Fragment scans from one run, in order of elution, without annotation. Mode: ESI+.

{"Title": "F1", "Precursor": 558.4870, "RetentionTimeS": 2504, "msms": [[50.942, 3], [140.070, 12], [324.322, 13], [335.186, 18], [337.268, 22], [390.735, 21], [474.404, 10], [554.398, 9], [555.232, 15], [555.358, 18], [555.860, 15], [556.385, 26], [558.479, 100]]}

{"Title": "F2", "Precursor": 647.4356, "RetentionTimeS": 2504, "msms": [[133.083, 35], [223.137, 24], [245.154, 31], [313.210, 26], [332.219, 24], [415.752, 24], [417.245, 36], [446.279, 24], [461.325, 25], [483.293, 28], [611.773, 23], [644.576, 22], [645.492, 52], [647.428, 100]]}

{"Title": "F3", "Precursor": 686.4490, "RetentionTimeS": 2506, "msms": [[187.123, 24], [189.144, 21], [192.137, 21], [352.227, 21], [368.919, 24], [376.736, 22], [380.035, 25], [411.259, 26], [424.039, 27], [430.063, 24], [455.475, 26], [576.048, 24], [643.397, 22], [686.443, 100]]}

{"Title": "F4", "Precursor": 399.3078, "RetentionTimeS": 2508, "msms": [[192.799, 22], [262.248, 18], [264.908, 18], [280.877, 22], [312.145, 30], [321.217, 22], [343.184, 19], [365.239, 18], [369.110, 18], [372.307, 25], [380.307, 19], [395.687, 20], [397.325, 39], [399.310, 100]]}

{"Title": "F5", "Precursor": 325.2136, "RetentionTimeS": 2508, "msms": [[175.120, 100], [276.258, 12], [321.046, 37], [323.130, 27], [323.166, 92], [323.231, 83]]}

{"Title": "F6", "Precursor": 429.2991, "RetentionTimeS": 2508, "msms": [[166.057, 18], [229.190, 31], [231.075, 21], [300.166, 20], [319.313, 21], [324.322, 21], [329.015, 20], [360.172, 16], [426.294, 17], [426.335, 16], [426.450, 25], [427.302, 36], [427.367, 21], [429.298, 100]]}

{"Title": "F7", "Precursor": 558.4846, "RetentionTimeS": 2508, "msms": [[152.010, 23], [163.009, 18], [199.128, 23], [352.224, 21], [363.281, 19], [375.171, 28], [381.945, 19], [382.746, 21], [415.119, 22], [418.753, 21], [419.278, 19], [472.517, 24], [473.343, 19], [558.484, 100]]}

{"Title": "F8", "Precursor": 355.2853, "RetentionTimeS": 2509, "msms": [[136.930, 11], [184.076, 40], [214.053, 15], [272.194, 23], [298.281, 17], [303.295, 21], [312.187, 15], [332.041, 12], [332.335, 19], [338.342, 26], [338.386, 17], [339.345, 13], [341.819, 9], [355.280, 100]]}

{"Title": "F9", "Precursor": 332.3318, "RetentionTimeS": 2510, "msms": [[241.278, 100], [261.280, 63], [309.722, 96], [330.246, 80]]}

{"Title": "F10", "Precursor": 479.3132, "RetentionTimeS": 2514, "msms": [[236.138, 26], [295.174, 17], [377.821, 24], [433.203, 28], [438.316, 22], [457.420, 28], [459.340, 24], [476.404, 58], [477.253, 23], [477.317, 20], [477.328, 49], [477.375, 25], [477.427, 27], [479.314, 100]]}

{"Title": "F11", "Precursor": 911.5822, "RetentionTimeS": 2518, "msms": [[147.105, 30], [191.124, 34], [219.164, 36], [343.261, 31], [375.918, 32], [513.664, 36], [523.486, 29], [554.248, 30], [621.480, 34], [725.541, 39], [780.557, 53], [804.547, 43], [908.626, 28], [911.592, 100]]}

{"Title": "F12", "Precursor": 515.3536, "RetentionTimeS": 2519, "msms": [[133.032, 21], [184.932, 23], [303.250, 18], [304.193, 19], [314.231, 20], [331.212, 22], [454.380, 20], [461.239, 19], [481.354, 20], [489.203, 17], [513.319, 45], [513.380, 17], [513.414, 20], [515.355, 100]]}

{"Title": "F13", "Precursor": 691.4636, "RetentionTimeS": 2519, "msms": [[151.082, 27], [172.112, 31], [177.117, 31], [184.073, 33], [188.104, 26], [271.149, 26], [320.177, 27], [415.918, 25], [463.304, 28], [507.316, 26], [617.378, 30], [687.954, 27], [689.474, 31], [691.461, 100]]}

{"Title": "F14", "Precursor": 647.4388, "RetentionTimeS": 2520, "msms": [[175.093, 25], [191.126, 21], [200.137, 26], [253.841, 25], [258.235, 22], [276.919, 27], [288.219, 24], [332.128, 23], [395.248, 27], [424.284, 27], [644.421, 22], [645.411, 29], [645.484, 33], [647.429, 100]]}

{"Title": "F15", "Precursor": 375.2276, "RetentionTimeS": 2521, "msms": [[96.097, 17], [96.998, 19], [131.865, 27], [141.072, 15], [156.000, 17], [187.077, 15], [271.247, 18], [279.134, 18], [285.169, 29], [303.188, 20], [313.217, 34], [332.201, 17], [372.288, 17], [375.226, 100]]}

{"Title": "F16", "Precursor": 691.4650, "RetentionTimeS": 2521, "msms": [[215.143, 27], [222.149, 31], [229.148, 26], [317.213, 30], [353.770, 28], [381.257, 29], [383.217, 26], [396.728, 29], [418.692, 30], [528.329, 27], [580.376, 27], [688.449, 28], [689.499, 44], [691.462, 100]]}

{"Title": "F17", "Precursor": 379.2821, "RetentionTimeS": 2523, "msms": [[156.147, 17], [256.217, 15], [292.778, 16], [306.271, 17], [317.727, 16], [318.792, 22], [337.265, 34], [376.038, 15], [376.211, 23], [377.254, 21], [379.285, 100]]}

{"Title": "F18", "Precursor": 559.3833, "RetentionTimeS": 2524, "msms": [[159.113, 25], [237.194, 26], [283.191, 23], [334.153, 26], [363.751, 30], [375.279, 30], [416.368, 36], [423.761, 24], [457.191, 33], [498.394, 34], [514.395, 23], [526.338, 29], [557.379, 22], [559.380, 100]]}

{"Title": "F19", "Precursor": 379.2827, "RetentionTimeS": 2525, "msms": [[111.023, 13], [221.148, 15], [252.926, 11], [268.946, 16], [272.253, 19], [294.973, 12], [336.293, 13], [342.937, 17], [362.288, 15], [372.759, 25], [376.234, 17], [377.164, 17], [377.267, 19], [379.281, 100]]}

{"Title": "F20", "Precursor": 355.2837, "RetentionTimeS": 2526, "msms": [[149.138, 11], [183.135, 17], [184.078, 14], [247.238, 12], [248.211, 17], [265.247, 33], [267.198, 12], [331.323, 14], [332.298, 13], [339.273, 14], [339.308, 13], [353.194, 9], [353.243, 14], [355.280, 100]]}

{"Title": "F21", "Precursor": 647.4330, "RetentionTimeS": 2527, "msms": [[109.100, 18], [127.089, 18], [129.112, 16], [133.103, 17], [177.115, 19], [202.116, 17], [243.122, 17], [319.185, 15], [425.272, 18], [498.212, 20], [643.164, 15], [644.436, 17], [645.494, 29], [647.428, 100]]}

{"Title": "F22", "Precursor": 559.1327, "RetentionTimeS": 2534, "msms": [[284.337, 18], [297.217, 28], [315.152, 30], [352.765, 24], [378.111, 19], [405.201, 22], [411.219, 19], [419.355, 22], [472.167, 21], [526.328, 19], [553.583, 30], [555.400, 19], [557.374, 25], [559.132, 100]]}

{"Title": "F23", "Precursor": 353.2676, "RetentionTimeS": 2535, "msms": [[117.135, 5], [198.974, 3], [234.183, 18], [257.233, 24], [276.737, 3], [312.165, 20], [338.342, 20], [351.377, 16], [353.266, 100]]}

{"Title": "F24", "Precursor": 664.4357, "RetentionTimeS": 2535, "msms": [[102.064, 28], [144.073, 26], [161.113, 23], [184.071, 24], [245.152, 28], [279.828, 28], [309.183, 32], [313.294, 23], [409.253, 26], [504.847, 31], [578.475, 23], [619.890, 25], [662.695, 25], [664.433, 100]]}

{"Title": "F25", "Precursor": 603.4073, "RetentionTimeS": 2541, "msms": [[164.990, 13], [165.983, 15], [176.040, 14], [231.154, 14], [296.177, 11], [318.174, 10], [337.254, 12], [348.866, 19], [355.205, 16], [469.372, 17], [517.359, 11], [601.426, 14], [601.474, 23], [603.405, 100]]}

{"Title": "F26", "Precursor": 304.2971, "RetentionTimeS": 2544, "msms": [[73.974, 4], [91.050, 32], [187.096, 22], [191.063, 7], [212.237, 50], [304.295, 100]]}

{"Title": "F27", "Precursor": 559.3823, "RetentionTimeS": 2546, "msms": [[186.086, 24], [226.949, 18], [301.301, 12], [351.168, 16], [474.486, 20], [513.367, 19], [546.458, 20], [553.186, 15], [554.412, 15], [556.389, 20], [557.323, 36], [557.428, 20], [559.389, 100]]}

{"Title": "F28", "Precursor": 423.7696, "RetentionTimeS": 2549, "msms": [[50.955, 35], [149.136, 37], [171.034, 41], [181.026, 35], [335.234, 51], [343.183, 100], [344.202, 58], [355.264, 35], [361.195, 82], [375.271, 35], [376.258, 33], [421.248, 34], [422.223, 35], [423.768, 77]]}

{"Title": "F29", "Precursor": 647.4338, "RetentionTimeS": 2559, "msms": [[117.088, 36], [273.179, 36], [355.923, 54], [412.938, 31], [515.211, 33], [563.366, 39], [576.386, 36], [605.419, 31], [643.431, 31], [644.456, 42], [644.628, 31], [644.936, 33], [645.495, 57], [647.439, 100]]}

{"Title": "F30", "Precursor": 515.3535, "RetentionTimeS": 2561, "msms": [[158.975, 16], [159.117, 22], [438.262, 11], [478.361, 16], [511.103, 15], [513.418, 25], [513.745, 7], [515.355, 100]]}

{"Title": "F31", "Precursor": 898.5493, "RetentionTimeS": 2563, "msms": [[184.073, 48], [280.245, 51], [288.186, 62], [347.723, 46], [491.696, 60], [608.326, 50], [647.506, 65], [648.507, 49], [728.499, 62], [771.511, 69], [830.572, 55], [831.583, 55], [891.577, 58], [898.542, 100]]}

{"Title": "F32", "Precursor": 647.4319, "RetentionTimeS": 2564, "msms": [[57.955, 19], [94.071, 31], [133.175, 16], [216.168, 23], [344.715, 22], [369.271, 20], [396.744, 27], [411.288, 27], [519.278, 16], [573.403, 16], [617.393, 21], [643.964, 16], [645.892, 21], [647.433, 100]]}

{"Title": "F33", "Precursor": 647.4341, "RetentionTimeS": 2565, "msms": [[101.058, 16], [138.019, 14], [159.143, 25], [184.070, 22], [217.187, 15], [265.181, 16], [343.196, 17], [501.040, 23], [506.382, 15], [550.482, 16], [612.428, 16], [627.444, 18], [642.133, 16], [647.435, 100]]}

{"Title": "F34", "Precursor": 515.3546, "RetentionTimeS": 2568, "msms": [[259.141, 38], [310.268, 34], [316.205, 14], [351.187, 19], [379.268, 30], [450.321, 29], [469.337, 13], [500.096, 30], [509.168, 17], [512.557, 22], [513.354, 34], [513.450, 18], [515.353, 100]]}

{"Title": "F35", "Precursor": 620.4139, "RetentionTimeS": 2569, "msms": [[178.122, 14], [184.073, 17], [361.279, 16], [451.301, 14], [506.350, 15], [554.595, 14], [577.319, 15], [617.366, 17], [617.416, 24], [617.460, 16], [618.318, 15], [618.426, 14], [618.466, 16], [620.417, 100]]}

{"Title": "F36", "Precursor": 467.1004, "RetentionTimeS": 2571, "msms": [[256.175, 12], [299.278, 4], [310.310, 17], [339.225, 14], [389.749, 12], [418.383, 7], [422.395, 12], [457.000, 12], [464.336, 11], [464.379, 8], [467.097, 100]]}

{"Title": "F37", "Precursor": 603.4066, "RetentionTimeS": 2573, "msms": [[139.151, 15], [257.157, 12], [339.276, 14], [361.222, 14], [363.213, 14], [377.169, 17], [424.261, 12], [503.464, 13], [504.352, 10], [547.026, 12], [557.404, 14], [600.344, 16], [601.444, 12], [603.404, 100]]}

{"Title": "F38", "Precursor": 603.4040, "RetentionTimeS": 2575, "msms": [[173.175, 10], [214.980, 10], [363.216, 10], [423.773, 10], [435.424, 17], [506.366, 10], [557.422, 9], [598.425, 10], [598.911, 10], [600.236, 10], [600.362, 11], [600.455, 10], [601.452, 10], [603.402, 100]]}

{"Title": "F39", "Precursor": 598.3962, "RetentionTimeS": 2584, "msms": [[116.109, 7], [177.118, 16], [283.252, 23], [309.096, 29], [323.946, 9], [324.959, 10], [326.208, 7], [495.434, 3], [593.062, 22], [595.360, 15], [595.928, 26], [596.398, 13], [596.593, 14], [598.394, 100]]}

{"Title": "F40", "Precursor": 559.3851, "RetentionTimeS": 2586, "msms": [[161.945, 10], [170.860, 10], [188.917, 7], [368.427, 6], [419.218, 11], [483.744, 6], [509.128, 10], [513.389, 10], [514.351, 9], [556.287, 6], [556.878, 10], [557.380, 5], [557.446, 10], [559.391, 100]]}

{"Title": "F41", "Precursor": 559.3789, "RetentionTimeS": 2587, "msms": [[163.012, 23], [302.051, 16], [317.334, 14], [331.165, 17], [381.751, 20], [513.386, 13], [514.342, 18], [517.327, 16], [523.482, 16], [556.357, 15], [557.047, 12], [557.432, 14], [557.474, 22], [559.380, 100]]}

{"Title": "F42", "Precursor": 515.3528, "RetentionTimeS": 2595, "msms": [[132.055, 15], [149.076, 11], [239.238, 8], [381.759, 12], [387.305, 12], [387.358, 11], [388.303, 8], [389.318, 9], [459.844, 8], [469.376, 8], [499.359, 10], [499.408, 10], [507.358, 8], [515.352, 100]]}

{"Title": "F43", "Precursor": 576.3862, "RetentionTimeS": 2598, "msms": [[291.168, 50], [319.182, 37], [342.246, 37], [385.763, 37], [389.282, 26], [412.777, 44], [506.337, 33], [573.470, 29], [574.401, 35], [574.419, 43], [574.461, 28], [574.642, 30], [574.885, 33], [576.385, 100]]}

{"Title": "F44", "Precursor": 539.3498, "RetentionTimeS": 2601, "msms": [[151.021, 35], [357.731, 31], [373.209, 41], [382.241, 33], [383.766, 42], [399.748, 39], [409.274, 32], [450.329, 33], [513.363, 35], [521.446, 32], [536.620, 42], [537.367, 49], [537.570, 33], [539.347, 100]]}

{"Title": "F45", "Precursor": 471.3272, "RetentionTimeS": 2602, "msms": [[171.005, 21], [184.075, 22], [202.085, 18], [291.744, 20], [333.332, 19], [347.326, 23], [428.798, 19], [465.317, 21], [468.290, 22], [469.087, 22], [469.311, 17], [469.411, 29], [469.789, 21], [471.330, 100]]}

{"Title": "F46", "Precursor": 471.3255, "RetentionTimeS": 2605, "msms": [[201.075, 10], [247.999, 7], [264.100, 1], [287.815, 7], [337.194, 10], [348.346, 10], [385.744, 11], [454.242, 3], [461.069, 8], [469.084, 9], [469.122, 6], [471.333, 100]]}

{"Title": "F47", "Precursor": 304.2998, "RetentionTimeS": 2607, "msms": [[91.051, 24], [188.061, 12], [188.882, 14], [190.174, 8], [212.228, 24], [212.266, 8], [215.780, 15], [304.298, 100]]}

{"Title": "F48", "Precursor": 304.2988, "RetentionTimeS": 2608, "msms": [[128.882, 9], [176.214, 10], [212.232, 35], [242.751, 4], [258.255, 2], [275.277, 13], [275.743, 4], [302.196, 12], [304.300, 100]]}

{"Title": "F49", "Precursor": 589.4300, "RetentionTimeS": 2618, "msms": [[188.106, 7], [337.209, 9], [355.076, 6], [355.223, 7], [371.785, 6], [435.079, 10], [486.840, 7], [510.564, 10], [554.940, 9], [558.004, 7], [581.070, 6], [587.411, 9], [587.554, 8], [589.423, 100]]}

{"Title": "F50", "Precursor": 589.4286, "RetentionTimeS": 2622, "msms": [[141.079, 6], [141.171, 7], [211.233, 6], [250.293, 6], [280.302, 6], [292.102, 7], [477.897, 5], [484.357, 6], [554.357, 5], [554.399, 8], [554.893, 7], [587.445, 9], [587.560, 5], [589.427, 100]]}

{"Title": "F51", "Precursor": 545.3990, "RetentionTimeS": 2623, "msms": [[95.081, 19], [99.057, 22], [130.086, 18], [132.048, 23], [177.115, 20], [336.288, 21], [373.352, 20], [399.943, 23], [413.317, 81], [413.370, 35], [414.318, 24], [415.209, 21], [488.361, 22], [545.397, 100]]}

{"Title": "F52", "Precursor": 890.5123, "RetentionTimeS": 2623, "msms": [[146.980, 66], [184.081, 46], [295.199, 34], [322.741, 42], [349.267, 34], [464.808, 49], [571.468, 55], [607.366, 39], [623.372, 44], [649.617, 38], [695.462, 81], [754.548, 74], [755.528, 49], [822.515, 100]]}

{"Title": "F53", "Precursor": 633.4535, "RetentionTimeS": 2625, "msms": [[120.862, 13], [191.127, 14], [311.193, 27], [394.746, 12], [422.779, 17], [495.381, 12], [505.912, 15], [518.906, 14], [538.252, 12], [549.493, 12], [582.543, 19], [598.377, 16], [631.433, 37], [633.449, 100]]}

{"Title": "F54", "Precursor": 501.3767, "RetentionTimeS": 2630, "msms": [[153.005, 16], [163.006, 16], [184.067, 13], [224.756, 17], [293.193, 17], [295.198, 14], [296.358, 17], [385.754, 25], [386.251, 16], [395.276, 14], [481.437, 15], [499.360, 16], [499.664, 17], [501.376, 100]]}

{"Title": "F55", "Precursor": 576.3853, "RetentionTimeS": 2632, "msms": [[237.218, 27], [288.844, 30], [288.928, 20], [293.203, 15], [378.277, 18], [412.764, 19], [445.300, 18], [490.330, 17], [573.382, 21], [573.447, 17], [574.293, 18], [574.407, 38], [574.512, 36], [576.387, 100]]}

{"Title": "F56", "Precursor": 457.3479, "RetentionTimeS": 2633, "msms": [[98.982, 13], [257.243, 9], [265.103, 14], [267.784, 11], [319.200, 11], [332.128, 11], [351.273, 13], [365.201, 16], [393.215, 9], [403.254, 18], [415.274, 14], [455.314, 12], [457.350, 100]]}

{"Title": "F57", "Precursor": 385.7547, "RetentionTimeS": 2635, "msms": [[111.136, 33], [143.822, 34], [147.115, 46], [163.013, 38], [184.073, 44], [226.168, 37], [264.142, 33], [295.203, 38], [311.193, 59], [311.223, 69], [313.205, 100], [331.208, 34], [373.770, 46], [383.330, 33]]}

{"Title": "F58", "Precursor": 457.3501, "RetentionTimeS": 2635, "msms": [[84.041, 8], [263.318, 9], [300.235, 14], [319.399, 18], [343.129, 16], [347.033, 5], [360.251, 11], [363.262, 6], [450.021, 7], [454.190, 6], [455.203, 12], [457.351, 100]]}

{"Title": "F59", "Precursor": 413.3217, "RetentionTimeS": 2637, "msms": [[91.092, 14], [135.118, 16], [136.997, 12], [163.011, 13], [184.076, 12], [274.212, 15], [319.197, 21], [320.195, 12], [337.196, 25], [337.228, 17], [339.210, 15], [341.235, 12], [410.256, 17], [413.320, 100]]}

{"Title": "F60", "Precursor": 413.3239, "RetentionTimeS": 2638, "msms": [[148.120, 10], [162.951, 14], [173.134, 14], [181.034, 12], [249.130, 10], [319.198, 12], [326.230, 14], [328.763, 11], [337.201, 51], [338.210, 16], [355.216, 11], [373.175, 11], [373.232, 12], [413.321, 100]]}

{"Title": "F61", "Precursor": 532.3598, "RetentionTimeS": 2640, "msms": [[69.896, 17], [262.242, 17], [421.272, 4], [443.356, 26], [518.476, 29], [529.358, 20], [529.418, 29], [529.894, 15], [530.388, 19], [532.357, 100]]}

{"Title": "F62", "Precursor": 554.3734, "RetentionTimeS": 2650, "msms": [[188.090, 25], [231.184, 28], [289.197, 18], [293.173, 27], [394.763, 18], [415.283, 16], [417.754, 24], [475.297, 18], [500.324, 19], [523.515, 22], [551.155, 18], [551.636, 23], [552.371, 28], [554.374, 100]]}

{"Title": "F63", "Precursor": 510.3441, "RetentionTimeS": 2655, "msms": [[175.162, 24], [312.141, 16], [393.997, 5], [400.803, 16], [492.389, 9], [502.224, 9], [502.875, 11], [505.322, 21], [507.299, 9], [508.334, 7], [508.366, 20], [508.581, 10], [510.346, 100]]}

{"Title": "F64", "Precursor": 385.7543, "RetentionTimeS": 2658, "msms": [[180.949, 27], [293.173, 69], [293.201, 36], [295.188, 39], [296.170, 27], [296.194, 27], [311.190, 100], [312.184, 27], [313.214, 30], [329.236, 36], [331.216, 27], [332.216, 46], [339.219, 67], [383.263, 54]]}

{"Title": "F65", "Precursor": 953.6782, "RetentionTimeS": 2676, "msms": [[146.983, 15], [148.012, 19], [184.071, 15], [207.034, 15], [252.159, 19], [550.481, 16], [621.457, 17], [695.453, 21], [754.528, 34], [755.539, 31], [808.578, 15], [822.535, 46], [822.637, 18], [953.671, 100]]}

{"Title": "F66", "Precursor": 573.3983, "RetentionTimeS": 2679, "msms": [[212.213, 33], [244.237, 23], [313.203, 24], [362.398, 22], [398.783, 27], [442.327, 28], [478.045, 26], [516.314, 21], [552.981, 25], [570.365, 22], [570.521, 24], [571.339, 23], [571.391, 29], [573.393, 100]]}

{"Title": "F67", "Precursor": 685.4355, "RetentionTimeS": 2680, "msms": [[133.087, 19], [173.094, 24], [180.107, 28], [199.089, 19], [263.147, 23], [330.202, 24], [340.194, 25], [358.961, 24], [375.883, 22], [401.753, 20], [428.789, 19], [510.357, 22], [542.346, 21], [685.434, 100]]}

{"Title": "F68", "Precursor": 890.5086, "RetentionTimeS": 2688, "msms": [[146.983, 100], [161.144, 25], [467.766, 27], [571.464, 27], [571.497, 31], [572.449, 25], [695.458, 34], [751.547, 33], [754.521, 98], [755.542, 42], [756.528, 44], [780.540, 25], [823.554, 25], [890.515, 29]]}

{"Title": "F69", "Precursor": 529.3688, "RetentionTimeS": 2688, "msms": [[150.046, 24], [193.078, 25], [195.009, 22], [220.995, 22], [295.191, 40], [303.188, 25], [329.198, 24], [339.233, 22], [385.736, 22], [396.249, 22], [419.336, 21], [471.230, 25], [478.339, 36], [529.374, 100]]}

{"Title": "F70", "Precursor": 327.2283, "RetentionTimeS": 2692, "msms": [[162.102, 22], [184.084, 29], [271.077, 24], [299.168, 24], [325.161, 20], [327.227, 100]]}

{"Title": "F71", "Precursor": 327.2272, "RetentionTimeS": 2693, "msms": [[87.047, 61], [222.182, 100], [265.262, 56], [281.295, 72], [290.914, 72], [311.254, 60], [324.125, 16], [324.906, 58], [325.277, 77]]}

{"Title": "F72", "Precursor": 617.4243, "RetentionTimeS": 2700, "msms": [[151.080, 27], [177.163, 14], [410.801, 16], [466.340, 26], [507.255, 13], [547.971, 15], [571.815, 17], [599.385, 18], [613.423, 17], [614.371, 19], [615.377, 19], [615.465, 15], [615.517, 30], [617.428, 100]]}

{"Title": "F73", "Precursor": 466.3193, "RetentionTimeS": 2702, "msms": [[137.881, 12], [176.182, 18], [270.217, 21], [307.054, 17], [369.252, 20], [421.281, 19], [462.783, 9], [463.395, 8], [463.977, 7], [464.161, 16], [464.247, 14], [464.277, 13], [464.367, 11], [466.316, 100]]}

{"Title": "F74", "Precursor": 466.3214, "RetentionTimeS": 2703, "msms": [[134.087, 89], [239.136, 77], [286.033, 33], [328.229, 41], [333.198, 44], [379.261, 47], [393.306, 58], [397.905, 39], [447.448, 71], [451.115, 50], [459.294, 74], [463.326, 41], [463.424, 38], [464.300, 100]]}

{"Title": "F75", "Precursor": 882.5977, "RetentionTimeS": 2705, "msms": [[146.978, 29], [146.995, 32], [148.981, 28], [235.170, 30], [283.015, 28], [318.216, 31], [697.514, 32], [699.516, 49], [699.525, 40], [701.544, 31], [823.502, 34], [878.573, 30], [879.696, 32], [882.598, 100]]}

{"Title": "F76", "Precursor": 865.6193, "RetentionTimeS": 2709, "msms": [[115.076, 19], [146.979, 28], [184.076, 21], [191.132, 19], [311.867, 20], [331.215, 18], [389.270, 19], [678.551, 15], [721.054, 15], [721.481, 16], [728.484, 15], [755.576, 15], [862.575, 21], [865.613, 100]]}

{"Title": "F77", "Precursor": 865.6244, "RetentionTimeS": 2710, "msms": [[146.979, 24], [179.134, 23], [183.978, 19], [184.071, 37], [273.179, 20], [625.517, 22], [683.241, 21], [724.485, 18], [754.530, 33], [797.490, 21], [842.463, 18], [843.710, 23], [863.584, 20], [865.636, 100]]}

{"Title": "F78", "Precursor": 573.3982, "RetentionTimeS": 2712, "msms": [[171.109, 24], [239.105, 28], [527.384, 33], [537.782, 25], [540.830, 24], [546.835, 26], [555.396, 37], [569.724, 40], [570.317, 21], [570.350, 25], [570.398, 27], [570.844, 40], [571.453, 21], [573.393, 100]]}

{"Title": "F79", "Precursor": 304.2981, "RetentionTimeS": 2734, "msms": [[104.963, 16], [172.117, 19], [212.239, 21], [213.237, 14], [279.157, 16], [302.320, 22], [304.300, 100]]}

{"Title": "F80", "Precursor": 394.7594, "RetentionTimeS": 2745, "msms": [[125.004, 52], [184.073, 37], [184.095, 44], [240.032, 35], [279.151, 44], [311.212, 40], [312.033, 38], [313.207, 41], [328.176, 41], [339.220, 33], [364.158, 30], [364.738, 37], [385.014, 31], [393.207, 100]]}

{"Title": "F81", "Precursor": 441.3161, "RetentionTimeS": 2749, "msms": [[134.108, 68], [150.816, 54], [163.143, 53], [175.141, 58], [199.154, 96], [215.178, 52], [216.978, 49], [273.205, 49], [310.296, 49], [312.197, 63], [400.351, 56], [438.296, 58], [439.350, 51], [441.321, 100]]}

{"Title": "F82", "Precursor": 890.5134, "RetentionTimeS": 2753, "msms": [[146.983, 70], [206.063, 29], [306.202, 36], [333.104, 27], [571.475, 38], [572.477, 28], [638.420, 27], [643.474, 33], [695.463, 46], [730.521, 31], [754.535, 100], [755.547, 73], [822.526, 54], [890.503, 47]]}

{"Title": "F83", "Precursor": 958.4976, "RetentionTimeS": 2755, "msms": [[146.981, 38], [572.452, 38], [747.863, 35], [754.540, 100], [755.538, 54], [781.557, 36], [802.030, 50], [809.581, 41], [822.525, 81], [823.569, 42], [890.515, 86], [895.596, 42], [955.555, 37], [958.491, 37]]}

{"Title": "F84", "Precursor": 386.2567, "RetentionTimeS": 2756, "msms": [[61.038, 45], [124.993, 78], [153.039, 45], [163.009, 67], [293.189, 98], [294.164, 48], [311.194, 85], [313.196, 100], [322.269, 45], [329.197, 45], [331.204, 88], [345.228, 48], [383.305, 47], [384.280, 48]]}

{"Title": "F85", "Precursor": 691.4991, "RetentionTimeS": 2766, "msms": [[151.090, 25], [184.071, 87], [195.111, 24], [207.149, 23], [283.212, 24], [301.180, 26], [404.441, 24], [420.257, 29], [429.804, 22], [465.301, 24], [549.490, 33], [583.365, 22], [689.523, 53], [691.490, 100]]}

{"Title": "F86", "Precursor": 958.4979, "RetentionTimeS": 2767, "msms": [[146.982, 45], [571.471, 87], [622.543, 35], [639.621, 46], [696.470, 35], [749.577, 37], [754.526, 56], [754.544, 100], [767.468, 38], [778.020, 37], [821.638, 36], [822.553, 43], [828.635, 38], [956.621, 58]]}

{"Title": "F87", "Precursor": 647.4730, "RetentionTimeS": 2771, "msms": [[96.900, 89], [281.176, 82], [283.177, 91], [306.203, 86], [315.162, 86], [347.232, 80], [391.174, 77], [462.297, 89], [478.891, 84], [499.970, 79], [602.384, 79], [645.334, 82], [645.502, 100], [645.554, 96]]}

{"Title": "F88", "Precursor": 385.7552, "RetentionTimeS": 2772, "msms": [[162.948, 47], [163.016, 54], [224.145, 41], [252.035, 44], [257.175, 47], [262.957, 53], [293.178, 72], [311.182, 100], [313.205, 90], [329.196, 60], [331.208, 44], [383.294, 72], [383.473, 45], [384.198, 43]]}

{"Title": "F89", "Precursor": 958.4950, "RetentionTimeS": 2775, "msms": [[483.801, 32], [571.480, 32], [673.500, 32], [695.456, 84], [754.528, 100], [755.534, 88], [755.599, 26], [756.541, 33], [767.468, 33], [822.516, 56], [823.552, 35], [824.529, 25], [913.837, 27], [958.489, 31]]}

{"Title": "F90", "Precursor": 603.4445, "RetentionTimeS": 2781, "msms": [[115.074, 16], [133.081, 15], [198.008, 13], [213.263, 12], [290.181, 18], [303.136, 14], [360.678, 17], [427.091, 16], [447.271, 13], [472.764, 20], [564.175, 12], [601.388, 20], [601.464, 33], [603.444, 100]]}

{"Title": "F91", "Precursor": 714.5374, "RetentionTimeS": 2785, "msms": [[146.985, 34], [184.071, 100], [200.179, 41], [207.148, 34], [230.160, 32], [243.163, 34], [318.216, 32], [349.218, 34], [531.538, 34], [575.490, 32], [654.653, 34], [655.501, 33], [712.478, 37], [712.521, 65]]}

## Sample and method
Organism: Mus musculus
Acquired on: maXis
Study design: Mass spectrometry of mouse samples from a maternal immune stimulation model of autism. Samples cover feces, intestine, cecum, brain and serum, plus plant feed and control runs.
This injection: material: brain
Title: Autism MIA mouse model 20140808
